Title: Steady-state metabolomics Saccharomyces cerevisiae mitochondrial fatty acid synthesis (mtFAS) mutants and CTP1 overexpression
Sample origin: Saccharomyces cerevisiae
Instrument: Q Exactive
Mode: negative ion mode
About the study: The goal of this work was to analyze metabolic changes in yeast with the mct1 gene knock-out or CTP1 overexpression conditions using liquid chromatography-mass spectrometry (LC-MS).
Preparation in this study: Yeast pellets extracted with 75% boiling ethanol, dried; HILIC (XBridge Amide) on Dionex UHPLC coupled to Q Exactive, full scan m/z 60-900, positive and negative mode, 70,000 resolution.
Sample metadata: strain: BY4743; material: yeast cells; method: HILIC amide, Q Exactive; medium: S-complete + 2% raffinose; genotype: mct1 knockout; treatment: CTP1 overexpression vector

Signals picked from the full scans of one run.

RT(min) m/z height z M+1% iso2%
2.66 211.074 8.2e6 - - -
2.66 223.074 6.2e6 - - -
2.66 214.074 5.6e6 - - -
2.66 188.058 5.2e6 - - -
2.66 239.105 5.0e6 - - -
2.66 264.100 5.0e6 - - -
2.66 134.060 4.5e6 - - -
2.66 158.036 4.5e6 - - -
2.66 185.047 4.2e6 - - -
2.66 144.021 4.1e6 - - -
2.66 278.116 3.3e6 - - -
2.66 255.100 3.1e6 - - -
2.66 174.042 3.0e6 - - -
2.66 212.058 2.9e6 - - -
2.66 235.074 2.8e6 - - -
2.66 119.037 2.8e6 - - -
2.66 226.074 2.8e6 - - -
2.66 173.058 2.7e6 - - -
2.66 226.085 2.5e6 - - -
2.66 239.069 2.5e6 - - -
2.66 253.084 2.5e6 - - -
2.66 189.042 2.5e6 - - -
2.66 230.068 2.3e6 - - -
2.66 198.042 2.2e6 - - -
2.66 149.036 2.1e6 - - -
2.66 183.031 2.1e6 - - -
2.66 215.105 2.0e6 - - -
2.66 282.111 2.0e6 - - -
2.66 167.037 1.9e6 - - -
2.66 268.095 1.9e6 - - -
2.66 185.058 1.9e6 - - -
2.66 209.058 1.8e6 - - -
2.66 175.026 1.8e6 - - -
2.66 136.016 1.8e6 - - -
2.66 280.095 1.7e6 - - -
2.66 197.047 1.7e6 - - -
2.66 290.116 1.7e6 - - -
2.66 123.032 1.7e6 - - -
2.66 224.069 1.6e6 - - -
2.66 251.069 1.6e6 - - -
2.66 344.137 1.5e6 - - -
2.66 263.105 1.5e6 - - -
2.66 265.084 1.5e6 - - -
2.66 242.069 1.5e6 - - -
2.66 294.111 1.5e6 - - -
2.66 213.053 1.4e6 - - -
2.66 225.053 1.4e6 - - -
2.66 256.095 1.3e6 - - -
2.66 330.122 1.3e6 - - -
2.66 236.069 1.2e6 - - -
2.66 227.105 4.3e6 - - -
2.66 82.041 4.3e6 - - -
2.66 165.056 3.7e6 - - -
2.66 82.030 2.9e6 - - -
2.66 227.069 2.9e6 - - -
2.66 293.127 2.4e6 - - -
2.66 117.929 2.4e6 - - -
2.66 177.042 2.2e6 - - -
2.66 215.069 2.1e6 - - -
2.66 254.116 2.0e6 - - -
2.66 267.100 2.0e6 - - -
2.66 201.042 1.9e6 - - -
2.66 139.052 1.8e6 - - -
2.66 238.074 1.8e6 - - -
2.66 318.122 1.7e6 - - -
2.66 268.132 1.6e6 - - -
2.66 280.132 1.6e6 - - -
2.66 269.116 1.6e6 - - -
2.66 267.111 1.5e6 - - -
2.66 289.096 1.5e6 - - -
2.66 162.042 1.4e6 - - -
2.66 132.032 1.4e6 - - -
2.66 110.025 1.3e6 - - -
2.66 265.121 1.3e6 - - -
2.66 151.026 1.3e6 - - -
2.67 169.052 6.7e6 - - -
2.67 148.063 5.0e6 - - -
2.67 266.116 4.3e6 - - -
2.67 146.047 3.9e6 - - -
2.67 251.105 3.7e6 - - -
2.67 191.058 3.3e6 - - -
2.67 305.127 2.7e6 - - -
2.67 222.079 2.5e6 - - -
2.67 214.110 1.9e6 - - -
2.67 332.138 1.8e6 - - -
2.67 319.142 1.7e6 - - -
2.67 224.058 1.7e6 - - -
2.67 216.053 1.7e6 - - -
2.67 316.257 1.4e6 - - -
2.67 266.080 1.3e6 - - -
2.67 252.100 9.1e6 1 13 12
2.67 200.058 5.7e6 - - -
2.67 187.074 4.9e6 - - -
2.67 199.074 4.9e6 - - -
2.67 201.090 4.1e6 - - -
2.67 240.100 4.1e6 - - -
2.67 279.111 4.1e6 - - -
2.67 241.084 3.8e6 - - -
2.67 291.111 2.8e6 - - -
2.67 176.058 2.6e6 - - -
